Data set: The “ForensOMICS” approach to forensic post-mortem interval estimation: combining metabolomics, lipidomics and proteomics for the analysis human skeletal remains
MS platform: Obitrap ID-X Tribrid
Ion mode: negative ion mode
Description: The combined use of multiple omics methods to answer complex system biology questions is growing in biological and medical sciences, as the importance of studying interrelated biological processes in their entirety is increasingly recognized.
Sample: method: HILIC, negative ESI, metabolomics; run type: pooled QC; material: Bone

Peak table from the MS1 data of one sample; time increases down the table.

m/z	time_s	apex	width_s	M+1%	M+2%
1103.711	548	5.6e4	17	78	-
1049.744	548	4.7e4	11	-	-
871.687	548	2.5e5	5	57	-
867.651	548	1.6e5	7	50	-
726.622	548	1.2e5	8	49	-
955.706	548	1.1e5	25	65	-
1034.758	548	6.2e4	7	-	-
927.612	548	5.4e4	5	-	-
714.415	548	5.4e4	117	-	-
1129.729	548	4.4e4	16	66	-
1035.727	549	2.1e5	19	64	31
844.636	549	1.5e5	7	50	48
922.656	549	1.2e5	4	57	-
1043.732	549	7.7e4	19	-	-
1113.736	549	6.6e4	14	-	-
979.678	549	5.2e4	9	-	-
606.321	549	4.4e4	11	-	-
983.732	550	2.5e5	30	-	-
957.715	550	1.3e5	17	-	-
1023.752	550	9.0e4	21	-	-
626.570	550	5.8e4	6	-	-
696.612	550	1.2e5	5	63	-
927.679	551	1.4e5	7	62	-
640.623	551	4.6e4	5	-	-
996.770	551	1.4e5	17	-	-
818.624	551	1.2e5	4	50	53
1018.759	551	1.0e5	18	-	-
760.524	551	6.6e4	34	-	-
1024.755	551	6.0e4	15	-	-
964.628	551	5.2e4	6	-	-
1004.721	552	1.9e5	6	72	-
896.641	552	1.7e5	5	47	-
980.697	552	5.0e4	4	-	-
893.669	553	9.1e4	9	-	-
901.663	553	9.1e4	6	69	-
1033.710	553	8.0e4	18	58	-
1114.739	554	4.9e4	16	-	-
1065.724	554	4.5e4	11	65	-
692.576	555	9.1e4	4	-	-
1059.728	555	8.3e4	15	68	-
717.597	555	7.8e4	4	43	-
734.584	555	6.1e4	22	-	-
704.596	555	5.4e4	9	-	-
1001.759	555	2.1e5	50	75	-
768.594	555	1.4e5	4	37	-
714.622	555	1.2e5	7	42	-
771.611	555	8.1e4	6	41	-
677.582	555	5.9e4	5	-	-
873.692	555	5.1e4	4	-	-
483.326	555	4.9e4	32	-	-
739.620	555	4.6e4	6	45	-
706.557	556	2.4e5	5	38	-
752.548	556	1.2e5	4	-	-
654.600	556	7.2e4	3	64	-
712.607	556	5.2e4	5	-	-
804.580	557	2.0e5	5	-	-
674.607	557	1.0e5	6	65	-
729.612	557	7.4e4	6	58	-
588.895	557	5.8e4	22	-	-
1180.789	557	2.1e5	5	65	26
1024.754	558	4.8e4	15	-	-
1017.754	559	1.6e5	34	-	-
1003.774	559	1.3e5	43	-	-
859.729	559	8.1e4	7	-	-
670.596	559	5.9e4	5	-	-
732.574	559	2.2e5	5	69	-
981.646	559	1.1e5	5	85	22
953.705	559	1.1e5	7	81	-
778.562	559	9.9e4	5	56	-
975.628	559	6.7e4	3	45	-
1020.774	559	6.4e4	9	-	-
903.631	559	5.6e4	4	52	-
703.596	559	4.5e4	4	-	-
785.648	560	6.5e4	5	-	-
858.611	562	7.4e4	5	31	-
727.643	562	1.3e5	5	57	-
802.585	562	1.1e5	18	59	-
761.623	562	1.0e5	5	45	-
1019.770	562	8.3e4	9	-	-
783.644	562	7.9e4	5	63	-
648.368	562	6.4e4	33	-	-
510.879	562	4.8e4	17	-	-
981.756	563	2.4e5	18	60	-
867.638	563	9.7e4	18	-	-
582.878	563	7.6e4	30	-	-
880.607	563	6.9e4	5	55	-
482.331	563	4.3e4	42	-	-
520.908	564	8.5e4	30	-	-
1008.775	565	2.4e5	18	-	-
446.904	566	1.6e5	33	-	-
908.724	566	9.1e4	28	-	-
572.849	566	4.4e4	12	-	-
894.664	566	9.3e4	12	-	-
984.739	566	4.7e4	4	-	-
985.754	567	4.8e4	10	60	-
932.723	567	2.0e5	22	-	-
681.506	567	6.7e4	54	-	-
858.724	568	2.2e5	7	-	-
1033.788	568	2.1e5	17	74	-
1025.762	568	1.4e5	25	63	-
893.662	568	1.4e5	10	-	-
895.662	568	7.8e4	5	-	-
1006.796	568	6.4e4	7	-	-
436.875	568	5.8e4	14	-	-
998.735	569	1.8e5	33	-	-
874.696	569	1.3e5	5	40	-
1008.709	569	1.1e5	5	49	-
983.752	569	7.5e4	22	-	-
939.748	569	4.8e4	14	-	-
700.599	569	1.7e5	5	54	36
1154.711	569	8.1e4	5	85	-
740.636	569	6.9e4	5	73	-
919.596	569	5.8e4	10	-	-
630.557	569	5.6e4	6	45	-
778.615	569	5.4e4	5	-	-
878.554	570	6.4e4	17	39	-
1061.752	570	4.8e4	9	63	-
965.763	571	2.1e5	13	66	-
910.656	571	8.8e4	5	-	-
693.620	571	8.5e4	7	-	-
1010.707	571	6.8e4	5	-	-
832.643	571	6.7e4	4	-	-
708.612	571	1.2e5	7	-	-
695.592	571	1.1e5	5	42	-
674.583	571	1.0e5	5	43	37
504.863	571	4.5e4	7	-	-
746.590	572	9.1e4	6	-	-
847.685	573	7.8e4	4	41	-
885.703	573	2.4e5	5	48	-
946.696	573	1.1e5	17	-	-
1027.775	573	7.8e4	31	-	-
1063.758	573	6.1e4	15	-	-
412.121	573	6.0e4	18	-	-
650.865	573	4.8e4	18	-	-
953.697	574	4.7e4	9	50	-
726.623	575	1.8e5	5	54	-
969.751	575	1.7e5	21	62	-
704.594	575	1.6e5	4	48	39
945.693	575	1.5e5	11	-	-
782.610	575	7.8e4	4	44	-
442.892	575	6.0e4	31	-	-
1043.773	575	5.6e4	20	-	-
716.594	575	5.3e4	5	-	-
985.743	575	5.3e4	8	-	-
668.613	575	4.4e4	3	-	-
984.750	575	4.4e4	12	-	-
682.595	575	1.4e5	6	49	-
720.570	575	8.9e4	8	36	-
1021.787	575	7.0e4	18	77	-
992.782	576	2.0e5	13	-	-
1017.794	576	1.8e5	14	72	23
989.644	577	1.9e5	5	65	17
730.525	577	6.9e4	4	44	-
1125.618	577	5.4e4	6	69	-
1041.652	577	4.8e4	9	82	-
872.679	578	1.9e5	5	71	-
793.654	578	1.3e5	5	57	-
1057.632	578	9.8e4	5	64	24
1131.636	578	7.1e4	6	65	-
704.618	578	6.1e4	7	-	-
747.595	578	5.8e4	19	-	-
1053.620	578	4.9e4	6	71	-
1063.648	578	1.9e5	6	53	26
917.646	578	1.8e5	6	68	27
973.664	578	1.6e5	8	56	29
985.633	578	9.9e4	6	54	41
742.654	578	9.8e4	5	50	-
876.678	578	7.3e4	5	-	-
911.652	578	5.1e4	3	52	-
758.461	578	4.8e4	5	-	-
640.586	579	1.1e5	5	-	-
1047.764	579	9.1e4	7	66	-
820.674	579	5.0e4	3	-	-
971.758	579	4.6e4	10	-	-
997.779	580	6.9e4	17	-	-
819.670	580	5.8e4	6	-	-
674.607	580	5.5e4	6	53	-
1020.772	580	5.3e4	12	-	-
771.636	581	1.2e5	5	47	-
712.643	581	5.6e4	5	71	-
748.620	582	9.6e4	5	61	35
1004.779	582	7.2e4	34	-	-
648.591	583	6.6e4	4	54	-
917.704	583	5.6e4	14	76	-
520.908	585	1.0e5	14	-	-
374.905	585	7.5e4	14	-	-
1019.769	585	7.5e4	11	-	-
944.726	585	5.3e4	8	-	-
605.585	585	4.6e4	8	55	-
869.632	585	4.6e4	34	-	-
1028.780	585	4.5e4	54	-	-
1005.793	585	1.6e5	17	75	-
926.731	585	9.6e4	9	47	-
582.878	585	8.2e4	39	-	-
510.879	585	5.1e4	14	-	-
796.594	586	2.3e5	11	-	-
754.654	586	1.2e5	5	61	-
943.722	586	7.0e4	11	-	-
588.895	586	5.9e4	18	-	-
735.544	586	4.6e4	52	-	-
965.724	587	2.1e5	10	64	-
846.655	587	1.9e5	3	72	55
756.545	587	9.8e4	11	-	-
845.634	587	7.7e4	24	-	-
724.643	587	6.8e4	5	-	-
909.680	587	4.9e4	15	-	-
873.703	588	2.1e5	5	-	-
924.672	588	1.7e5	5	60	-
877.552	588	9.3e4	11	81	33
654.602	588	6.7e4	5	41	-
869.663	588	5.5e4	12	-	-
650.865	588	5.2e4	12	-	-
992.656	589	5.1e4	5	55	-
646.610	589	1.6e5	6	51	18
698.627	589	1.5e5	5	51	-
992.743	589	1.2e5	14	-	-
758.594	589	8.3e4	5	-	-
693.691	589	7.8e4	5	-	-
690.602	589	6.1e4	5	64	-
804.600	589	4.7e4	4	-	-
828.591	590	1.4e5	4	53	-
822.574	590	1.2e5	5	37	-
693.547	590	1.1e5	5	-	-
786.626	590	1.1e5	5	47	-
750.575	590	9.9e4	6	49	-
687.491	590	8.0e4	4	-	-
697.798	590	7.8e4	4	-	-
705.595	590	5.8e4	3	-	-
688.484	590	4.4e4	3	-	-
726.538	590	7.2e4	4	50	108
818.562	591	4.8e4	5	-	-
767.649	592	5.5e4	6	-	-
1077.775	592	5.2e4	13	-	-
682.629	592	1.6e5	5	45	-
1037.809	592	1.4e5	17	-	-
620.594	592	1.3e5	6	49	-
705.612	592	1.1e5	5	55	-
745.629	592	1.0e5	5	41	-
640.578	592	7.3e4	5	44	-
732.579	592	5.9e4	5	-	-
842.615	592	5.8e4	5	78	-
864.612	593	7.9e4	3	-	-
724.559	593	6.5e4	4	55	-
718.635	593	1.1e5	7	-	-
696.612	593	8.3e4	5	58	-
1021.773	593	5.6e4	2	86	-
898.680	593	5.3e4	10	-	-
832.658	593	5.0e4	10	-	-
700.521	594	4.8e4	6	-	-
874.706	595	1.3e5	6	-	-
719.639	595	4.5e4	6	-	-
895.676	596	2.2e5	12	69	44
909.735	596	1.3e5	10	60	-
1104.794	597	4.6e4	4	-	-
726.658	597	2.1e5	5	67	-
840.651	598	1.8e5	5	67	20
908.639	598	6.5e4	7	53	-
577.529	598	9.0e4	6	55	-
850.631	598	4.5e4	5	-	-
858.700	598	4.4e4	5	-	-
406.269	599	1.3e5	13	-	-
967.778	600	8.2e4	9	56	-
981.735	601	1.5e5	26	64	-
974.728	601	1.4e5	11	-	-
768.669	601	4.9e4	4	49	-
684.603	602	1.2e5	5	-	-
738.659	603	1.3e5	5	50	-
356.922	603	4.7e4	6	-	-
685.607	604	6.3e4	6	-	-
686.604	604	5.2e4	6	-	-
658.588	605	1.3e5	5	41	32
1007.752	605	6.2e4	14	71	-
696.604	606	1.2e5	11	-	-
780.630	606	1.1e5	5	59	18
729.634	606	5.4e4	6	60	-
941.739	608	9.9e4	7	69	31
915.726	608	6.2e4	9	63	-
981.789	608	6.3e4	13	62	-
362.939	609	1.2e5	227	-	-
1007.807	609	5.8e4	13	60	-
945.736	609	1.5e5	11	71	-
700.599	609	1.0e5	6	58	-
732.625	609	8.1e4	4	43	41
634.609	609	6.3e4	4	-	-
504.862	609	5.7e4	15	-	-
909.682	609	5.7e4	17	-	-
816.592	610	4.4e4	4	-	-
794.595	610	1.8e5	4	-	-
887.719	610	1.4e5	6	57	-
719.628	610	6.9e4	5	67	-
993.753	611	5.3e4	8	-	-
871.676	611	4.3e4	10	67	-
754.547	612	2.1e5	71	-	-
881.705	612	8.6e4	9	63	-
953.760	613	1.7e5	11	57	22
442.892	613	7.6e4	16	-	-
786.680	613	1.6e5	5	45	17
776.651	613	6.1e4	5	72	37
755.544	615	1.8e5	30	-	-
937.765	615	1.7e5	18	-	-
964.785	616	1.1e5	19	43	-
782.685	617	6.1e4	5	56	-
938.770	618	1.0e5	9	-	-
676.622	618	9.3e4	5	43	-
1037.819	620	1.1e5	14	-	-
818.729	621	6.9e4	6	36	-
863.731	621	4.4e4	5	67	-
682.633	621	1.9e5	5	54	15
1038.822	622	7.2e4	16	55	-
926.710	622	1.9e5	10	-	-
817.726	622	1.1e5	5	-	-
710.620	622	8.8e4	5	-	-
704.654	622	6.7e4	5	-	-
937.626	623	2.5e5	47	74	43
912.603	623	2.3e5	53	72	47
726.659	623	2.0e5	4	50	12
976.744	623	1.9e5	12	-	-
652.623	623	1.6e5	4	43	-
823.540	623	9.7e4	79	-	-
981.673	623	8.8e4	8	49	-
777.589	623	8.7e4	30	-	-
896.581	623	7.8e4	14	56	-
359.261	623	5.6e4	9	-	-
1191.922	623	5.4e4	14	-	-
1002.652	623	5.1e4	17	91	-
633.617	623	4.8e4	8	-	-
999.686	623	4.7e4	10	44	-
1149.875	623	4.4e4	8	88	64
865.586	623	2.3e5	89	70	37
797.506	623	1.6e5	70	75	40
975.745	623	1.3e5	12	-	-
881.662	623	1.3e5	71	-	-
746.641	623	1.2e5	5	44	36
1044.699	623	9.8e4	25	86	-
759.613	623	9.0e4	12	-	-
843.740	623	8.2e4	14	-	-
789.604	623	5.0e4	3	52	-
1087.748	623	5.0e4	10	-	-
824.657	624	6.0e4	4	38	-
983.751	625	2.3e5	33	60	-
692.617	625	8.3e4	5	52	-
1046.701	625	7.5e4	14	-	-
717.566	625	5.4e4	37	-	-
889.746	625	4.4e4	13	-	-
986.770	625	1.1e5	23	-	-
760.612	625	1.0e5	7	62	-
824.542	625	5.8e4	77	-	-
668.610	625	5.6e4	5	50	34
648.625	626	2.1e5	5	41	-
733.644	626	1.6e5	6	52	-
830.607	626	1.0e5	6	55	-
752.591	626	8.5e4	5	51	42
778.592	626	5.3e4	17	40	-
820.582	626	4.8e4	7	44	-
824.591	626	1.1e5	4	-	-
895.579	626	9.9e4	78	-	-
788.641	626	9.2e4	7	63	-
707.610	626	6.0e4	5	46	-
1192.924	626	5.8e4	15	-	-
730.551	626	5.2e4	6	55	-
1021.824	627	1.0e5	14	73	-
689.488	628	7.0e4	4	-	-
699.836	628	6.7e4	4	-	-
883.598	628	6.4e4	65	-	-
985.765	629	1.8e5	25	-	-
800.695	629	1.1e5	5	58	-
677.549	630	2.0e5	5	51	10
844.744	630	4.7e4	13	-	-
692.654	630	5.4e4	5	45	-
943.756	631	1.6e5	10	-	-
917.742	631	7.9e4	9	73	-
605.560	633	6.2e4	5	40	-
944.760	633	9.1e4	9	-	-
947.751	634	1.4e5	12	68	-
766.690	634	6.9e4	5	-	-
849.630	634	5.0e4	34	-	-
698.620	635	1.8e5	5	47	-
776.635	635	4.7e4	4	40	-
686.620	637	1.3e5	5	46	36
740.675	638	2.3e5	5	39	10
730.645	638	5.5e4	5	40	-
770.685	638	7.9e4	5	51	-
909.733	639	2.0e5	10	58	24
900.711	639	5.5e4	9	51	-
899.707	640	5.9e4	13	-	-
738.659	640	4.6e4	6	67	-
700.619	641	5.8e4	6	-	-
978.758	647	1.3e5	18	66	-
1011.782	647	6.4e4	18	71	-
844.700	647	5.0e4	5	54	-
977.757	649	1.1e5	19	-	-
846.633	649	4.6e4	19	-	-
913.743	649	5.7e4	6	58	-
891.762	650	1.8e5	5	60	19
819.740	651	1.3e5	5	50	17
920.599	651	7.9e4	42	-	-
845.633	651	7.6e4	53	-	-
847.763	651	7.1e4	7	-	-
781.684	651	6.3e4	5	56	-
865.747	651	6.1e4	4	60	-
